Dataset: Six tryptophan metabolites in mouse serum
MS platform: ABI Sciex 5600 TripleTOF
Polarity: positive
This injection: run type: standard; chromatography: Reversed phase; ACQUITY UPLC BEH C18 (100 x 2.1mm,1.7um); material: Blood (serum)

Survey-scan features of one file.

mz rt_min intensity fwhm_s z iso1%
185.115 3.45 5.9e1 71 - -
204.096 3.45 5.3e1 17 - -
99.044 3.45 3.5e1 29 - -
313.905 3.49 1.3e2 17 - -
296.862 3.49 8.6e1 14 - -
233.076 3.49 6.5e1 29 - -
414.270 3.49 6.4e1 14 - -
210.927 3.49 4.8e1 19 - -
183.963 3.49 4.5e1 17 - -
247.894 3.53 1.4e2 14 - -
304.893 3.53 1.3e2 21 - -
517.299 3.53 1.2e2 12 - -
371.317 3.53 1.1e2 21 - -
310.233 3.53 8.1e1 26 - -
160.964 3.53 6.7e1 21 - -
270.888 3.53 6.6e1 29 - -
111.969 3.53 6.1e1 19 - -
182.987 3.57 3.6e2 10 - -
387.236 3.57 2.8e2 24 - -
178.122 3.57 1.9e2 10 - -
167.918 3.57 1.9e2 10 - -
357.192 3.57 1.8e2 19 - -
111.009 3.57 1.7e2 19 - -
384.310 3.57 1.6e2 17 - -
151.111 3.57 1.6e2 12 - -
107.950 3.57 1.2e2 19 - -
209.936 3.57 1.0e2 17 - -
348.888 3.57 9.0e1 26 - -
215.065 3.57 8.8e1 19 - -
80.049 3.57 8.6e1 86 - -
158.002 3.57 8.3e1 50 - -
73.532 3.57 8.2e1 31 - -
214.113 3.57 6.1e1 33 - -
70.013 3.57 4.5e1 45 - -
217.105 3.61 1.1e3 7 - -
453.305 3.61 9.0e1 10 - -
385.221 3.61 6.4e1 45 - -
308.205 3.64 9.2e1 36 - -
271.263 3.64 7.1e1 48 - -
445.241 3.64 5.9e1 12 - -
179.067 3.64 4.8e1 36 - -
141.936 3.68 5.1e1 14 - -
327.180 3.72 9.0e1 14 - -
265.861 3.72 8.7e1 36 - -
257.100 3.72 8.6e1 43 - -
235.169 3.72 8.5e1 21 - -
385.123 3.72 5.2e1 19 - -
467.320 3.76 3.8e2 19 - -
272.882 3.76 2.5e2 10 - -
417.245 3.76 2.0e2 38 - -
256.080 3.76 1.9e2 17 - -
109.944 3.76 1.4e2 12 - -
69.011 3.76 1.3e2 43 - -
201.074 3.76 1.3e2 31 - -
239.092 3.76 1.2e2 36 - -
195.102 3.76 1.2e2 10 - -
282.903 3.76 1.0e2 26 - -
387.199 3.76 9.4e1 21 - -
69.044 3.76 8.9e1 50 - -
301.857 3.76 8.3e1 21 - -
234.099 3.76 7.3e1 29 - -
200.096 3.76 7.1e1 33 - -
90.947 3.76 6.9e1 40 - -
136.113 3.76 5.6e1 21 - -
100.932 3.76 4.8e1 21 - -
122.096 3.80 1.5e2 26 - -
277.127 3.80 1.4e2 12 - -
415.233 3.80 6.6e1 26 - -
475.290 3.84 1.0e2 26 - -
336.129 3.84 8.8e1 62 - -
112.005 3.84 6.9e1 12 - -
125.964 3.84 5.6e1 33 - -
139.111 3.84 5.6e1 24 - -
139.075 3.84 4.7e1 33 - -
255.059 3.88 8.7e2 17 - -
69.994 3.92 7.5e1 36 - -
141.070 3.92 7.4e1 40 - -
295.852 3.92 7.2e1 26 - -
186.981 3.92 7.0e1 36 - -
294.196 3.92 6.5e1 17 - -
239.236 3.92 5.0e1 24 - -
187.926 3.96 1.7e2 12 - -
77.997 3.96 1.4e2 12 - -
253.180 3.96 1.4e2 31 - -
157.966 3.96 1.2e2 48 - -
241.252 3.96 1.0e2 17 - -
355.072 3.96 9.9e1 50 - -
327.178 3.96 9.5e1 36 - -
237.863 3.96 9.1e1 52 - -
193.926 3.96 8.2e1 38 - -
94.966 3.96 7.7e1 38 - -
87.943 3.96 7.4e1 29 - -
54.497 3.96 4.8e1 21 - -
185.924 4.00 8.9e1 26 - -
459.256 4.04 1.3e2 21 - -
212.051 4.04 4.9e1 14 - -
216.130 4.04 4.4e1 17 - -
69.012 4.08 1.1e2 83 - -
505.335 4.08 6.1e1 29 - -
139.987 4.08 5.7e1 64 - -
126.964 4.12 1.9e2 26 - -
294.861 4.12 1.9e2 29 - -
251.185 4.12 1.5e2 36 - -
205.085 4.12 1.1e2 17 - -
262.859 4.12 1.1e2 21 - -
239.089 4.12 1.0e2 33 - -
369.195 4.12 9.9e1 29 - -
191.937 4.12 9.2e1 17 - -
225.915 4.12 9.2e1 31 - -
226.951 4.12 8.0e1 33 - -
140.995 4.12 7.8e1 48 - -
214.915 4.12 7.0e1 26 - -
360.208 4.12 6.5e1 24 - -
177.951 4.12 6.1e1 14 - -
253.910 4.12 6.1e1 19 - -
191.104 4.12 5.8e1 50 - -
111.968 4.12 5.6e1 62 - -
177.090 4.12 5.1e1 26 - -
392.821 4.12 4.5e1 12 - -
275.888 4.16 3.8e2 10 - -
313.143 4.16 3.4e2 12 - -
156.043 4.16 3.1e2 10 - -
153.053 4.16 2.5e2 10 - -
241.886 4.16 1.8e2 14 - -
295.091 4.16 1.7e2 10 - -
90.506 4.16 1.5e2 17 - -
279.091 4.16 1.5e2 17 - -
178.123 4.16 1.4e2 14 - -
483.351 4.16 1.1e2 36 - -
287.147 4.16 8.7e1 12 - -
241.071 4.16 8.0e1 14 - -
135.927 4.16 6.7e1 19 - -
73.532 4.16 6.6e1 24 - -
415.227 4.20 6.3e1 14 - -
261.132 4.24 5.2e2 12 - -
329.155 4.32 1.1e2 38 - -
429.244 4.32 9.5e1 36 - -
387.198 4.32 9.2e1 36 - -
247.892 4.32 8.4e1 17 - -
157.084 4.36 1.2e3 10 - -
431.265 4.36 5.2e2 12 - -
392.288 4.36 3.2e2 17 - -
126.968 4.36 2.4e2 17 - -
124.087 4.36 2.3e2 14 - -
163.076 4.36 2.0e2 21 - -
158.094 4.36 1.9e2 19 - -
401.215 4.36 1.8e2 43 - -
275.164 4.36 1.7e2 12 - -
172.956 4.36 1.6e2 10 - -
183.100 4.36 1.4e2 14 - -
315.154 4.36 1.1e2 14 - -
525.363 4.36 1.0e2 29 - -
67.999 4.36 9.3e1 12 - -
258.139 4.36 8.2e1 55 - -
160.966 4.36 8.1e1 36 - -
153.127 4.36 7.1e1 76 - -
80.946 4.36 5.7e1 21 - -
357.189 4.40 1.3e2 26 - -
138.975 4.40 1.2e2 10 - -
278.894 4.40 1.1e2 24 - -
279.159 4.40 7.9e1 14 - -
135.945 4.40 6.0e1 40 - -
181.083 4.44 2.0e2 17 - -
475.287 4.44 1.3e2 24 - -
388.160 4.44 8.6e1 24 - -
70.013 4.44 6.2e1 12 - -
78.998 4.44 5.3e1 24 - -
409.281 4.48 1.8e2 83 - -
301.141 4.48 1.3e2 33 - -
436.342 4.48 1.3e2 19 - -
193.085 4.48 1.1e2 17 - -
139.986 4.48 6.7e1 29 - -
239.240 4.48 4.4e1 12 - -
337.222 4.52 2.4e2 24 - -
156.042 4.52 1.9e2 12 - -
293.197 4.52 1.5e2 140 - -
225.110 4.52 1.3e2 31 - -
120.968 4.52 8.2e1 90 - -
67.522 4.52 5.4e1 26 - -
125.095 4.52 5.2e1 26 - -
114.092 4.56 3.8e2 12 - -
258.886 4.56 3.2e2 14 - -
294.863 4.56 3.0e2 12 - -
367.271 4.56 2.4e2 38 - -
185.115 4.56 2.1e2 12 - -
279.094 4.56 1.8e2 95 - -
171.101 4.56 1.5e2 10 - -
256.077 4.56 9.8e1 21 - -
191.105 4.56 5.9e1 17 - -
313.162 4.60 1.8e2 21 - -
459.255 4.60 1.1e2 12 - -
219.174 4.60 3.0e1 19 - -
368.270 4.67 7.2e1 24 - -
155.002 4.67 3.7e1 14 - -
126.964 4.71 1.9e2 26 - -
489.304 4.71 1.8e2 36 - -
241.070 4.71 8.0e1 17 - -
280.890 4.71 8.0e1 19 - -
484.354 4.71 7.5e1 21 - -
307.084 4.71 7.3e1 17 - -
241.253 4.71 7.1e1 29 - -
185.923 4.71 6.3e1 24 - -
247.895 4.71 5.4e1 12 - -
144.982 4.71 4.9e1 17 - -
138.976 4.75 3.6e2 10 - -
251.186 4.75 2.9e2 10 - -
425.311 4.75 2.9e2 14 - -
371.316 4.75 2.4e2 10 - -
313.909 4.75 2.2e2 19 - -
207.063 4.75 1.8e2 24 - -
241.884 4.75 1.7e2 12 - -
274.171 4.75 1.6e2 12 - -
151.035 4.75 1.5e2 12 - -
123.966 4.75 1.3e2 24 - -
137.964 4.75 1.3e2 12 - -
253.181 4.75 1.3e2 14 - -
178.121 4.75 1.2e2 10 - -
239.089 4.75 1.2e2 17 - -
414.274 4.75 1.2e2 10 - -
275.888 4.75 1.2e2 19 - -
308.208 4.75 1.2e2 17 - -
419.318 4.75 1.1e2 21 - -
153.093 4.75 1.1e2 12 - -
223.989 4.75 9.9e1 38 - -
179.108 4.75 8.9e1 14 - -
234.098 4.75 8.1e1 26 - -
99.979 4.75 4.0e1 31 - -
165.091 4.79 6.4e1 21 - -
355.072 4.79 4.8e1 12 - -
305.158 4.83 6.8e2 7 - -
271.116 4.83 1.0e2 14 - -
221.152 4.83 7.7e1 21 - -
210.931 4.83 7.5e1 14 - -
393.298 4.87 1.8e2 19 - -
341.094 4.87 1.3e2 50 - -
374.223 4.87 9.6e1 29 - -
191.104 4.87 9.0e1 17 - -
209.937 4.87 7.7e1 24 - -
245.078 4.87 6.9e1 55 - -
69.009 4.91 1.7e2 45 - -
100.957 4.91 1.7e2 10 - -
167.105 4.91 1.5e2 14 - -
151.038 4.91 1.4e2 26 - -
171.064 4.91 1.3e2 14 - -
115.938 4.91 1.2e2 38 - -
356.284 4.91 1.1e2 21 - -
130.159 4.95 5.9e2 10 - -
415.230 4.95 2.7e2 12 - -
255.121 4.95 2.5e2 83 - -
219.898 4.95 2.3e2 12 - -
358.203 4.95 2.3e2 24 - -
336.129 4.95 2.2e2 17 - -
258.143 4.95 2.1e2 21 - -
98.984 4.95 1.4e2 21 - -
319.133 4.95 1.3e2 19 - -
52.006 4.95 1.1e2 14 - -
80.946 4.95 1.1e2 12 - -
187.924 4.95 1.0e2 24 - -
361.233 4.95 9.6e1 19 - -
181.925 4.95 9.5e1 48 - -
174.955 4.95 9.1e1 36 - -
95.952 4.95 8.6e1 7 - -
287.147 4.95 8.5e1 33 - -
214.112 4.95 8.3e1 24 - -
183.964 4.95 6.8e1 40 - -
125.059 4.95 5.6e1 24 - -
269.103 4.95 4.4e1 29 - -
209.078 5.03 9.8e1 17 - -
148.976 5.03 4.7e1 29 - -
437.277 5.03 3.9e1 14 - -
445.275 5.07 1.2e2 19 - -
185.986 5.07 1.1e2 12 - -
183.063 5.07 1.1e2 38 - -
213.073 5.07 1.0e2 52 - -
134.081 5.07 7.1e1 50 - -
139.988 5.07 5.8e1 12 - -
483.350 5.07 4.8e1 12 - -
237.865 5.07 4.7e1 24 - -
309.226 5.11 5.1e2 10 - -
149.022 5.11 3.9e2 10 - -
425.313 5.11 3.8e2 10 - -
351.241 5.11 3.0e2 12 - -
372.103 5.11 2.8e2 12 - -
384.308 5.11 1.7e2 19 - -
155.000 5.11 1.6e2 12 - -
257.101 5.11 1.5e2 12 - -
129.053 5.11 1.4e2 21 - -
230.892 5.11 1.3e2 10 - -
89.507 5.11 1.2e2 40 - -
111.080 5.11 1.0e2 10 - -
125.963 5.11 1.0e2 14 - -
429.246 5.11 1.0e2 14 - -
97.998 5.11 9.7e1 12 - -
54.497 5.11 9.5e1 12 - -
249.183 5.11 7.8e1 14 - -
262.857 5.11 6.0e1 21 - -
123.043 5.11 5.4e1 14 - -
155.974 5.11 4.6e1 21 - -
185.079 5.15 2.8e2 62 - -
131.968 5.15 2.6e2 21 - -
329.158 5.15 2.5e2 21 - -
288.921 5.15 2.0e2 17 - -
445.125 5.15 1.8e2 33 - -
219.900 5.15 1.7e2 12 - -
153.090 5.15 1.3e2 17 - -
215.087 5.15 1.3e2 14 - -
272.155 5.15 1.3e2 24 - -
127.075 5.15 1.1e2 14 - -
467.321 5.15 1.1e2 38 - -
204.097 5.15 9.3e1 12 - -
135.945 5.15 8.2e1 19 - -
375.856 5.15 6.3e1 24 - -
70.011 5.15 5.5e1 21 - -
67.522 5.15 5.0e1 26 - -
123.081 5.15 3.6e1 19 - -
299.111 5.19 7.9e1 62 - -
55.010 5.23 2.6e2 10 - -
289.126 5.23 2.0e2 24 - -
167.107 5.23 5.0e1 14 - -
349.184 5.27 9.5e2 7 - -
115.075 5.27 4.6e2 7 - -
275.889 5.27 1.7e2 40 - -
355.110 5.27 1.0e2 43 - -
187.956 5.27 5.7e1 14 - -
161.011 5.27 5.3e1 12 - -
205.085 5.27 5.2e1 24 - -
135.925 5.27 4.2e1 19 - -
113.963 5.31 7.9e2 492 - -
275.164 5.31 3.1e2 14 - -
409.281 5.31 2.1e2 31 - -
357.189 5.31 2.1e2 59 - -
249.186 5.31 1.9e2 12 - -
225.912 5.31 1.4e2 12 - -
247.892 5.31 1.3e2 14 - -
332.213 5.31 1.3e2 12 - -
185.923 5.31 1.3e2 48 - -
185.117 5.31 1.3e2 17 - -
235.168 5.31 1.3e2 12 - -
215.091 5.31 1.2e2 21 - -
239.236 5.31 1.2e2 12 - -
216.129 5.31 1.0e2 12 - -
237.109 5.31 7.2e1 29 - -
221.152 5.31 7.0e1 17 - -
73.531 5.31 6.0e1 48 - -
144.982 5.31 5.6e1 19 - -
81.068 5.31 5.3e1 17 - -
135.080 5.31 4.1e1 21 - -
415.228 5.35 6.2e1 29 - -
315.845 5.35 5.3e1 36 - -
363.075 5.35 4.9e1 12 - -
288.916 5.39 8.0e1 19 - -
345.186 5.39 5.7e1 14 - -
111.080 5.39 4.0e1 14 - -
171.099 5.43 1.8e2 33 - -
279.093 5.47 1.2e2 29 - -
396.265 5.47 1.1e2 24 - -
445.242 5.47 7.8e1 50 - -
113.059 5.47 6.7e1 21 - -
223.130 5.47 4.6e1 14 - -
114.091 5.47 4.1e1 17 - -
184.987 5.51 1.8e2 12 - -
245.100 5.51 1.5e2 7 - -
392.287 5.51 1.3e2 17 - -
414.271 5.51 8.1e1 38 - -
251.126 5.51 7.9e1 36 - -
195.121 5.51 7.4e1 26 - -
151.036 5.51 6.5e1 36 - -
125.965 5.55 5.8e1 14 - -
408.792 5.59 9.8e1 29 - -
150.929 5.59 6.3e1 17 - -
241.884 5.62 1.2e2 48 - -
161.096 5.62 1.1e2 21 - -
336.127 5.62 8.9e1 17 - -
425.308 5.62 8.5e1 17 - -
355.070 5.62 7.0e1 33 - -
285.879 5.62 5.3e1 17 - -
115.940 5.62 4.9e1 14 - -
388.254 5.66 4.0e2 10 - -
301.141 5.66 1.4e2 55 - -
153.128 5.66 1.3e2 31 - -
511.350 5.66 1.2e2 33 - -
209.115 5.66 1.2e2 59 - -
295.853 5.66 1.1e2 26 - -
355.109 5.66 1.1e2 10 - -
283.177 5.66 1.0e2 26 - -
415.234 5.66 9.4e1 19 - -
191.067 5.66 7.6e1 12 - -
155.108 5.66 7.6e1 14 - -
257.101 5.66 6.0e1 14 - -
227.126 5.66 4.7e1 14 - -
393.210 5.70 6.9e2 10 - -
303.883 5.70 2.7e2 12 - -
216.129 5.70 2.1e2 12 - -
151.111 5.70 2.0e2 14 - -
278.897 5.70 1.9e2 12 - -
101.963 5.70 1.5e2 17 - -
99.969 5.70 1.5e2 17 - -
158.154 5.70 1.2e2 14 - -
209.936 5.70 1.1e2 14 - -
67.522 5.70 1.0e2 36 - -
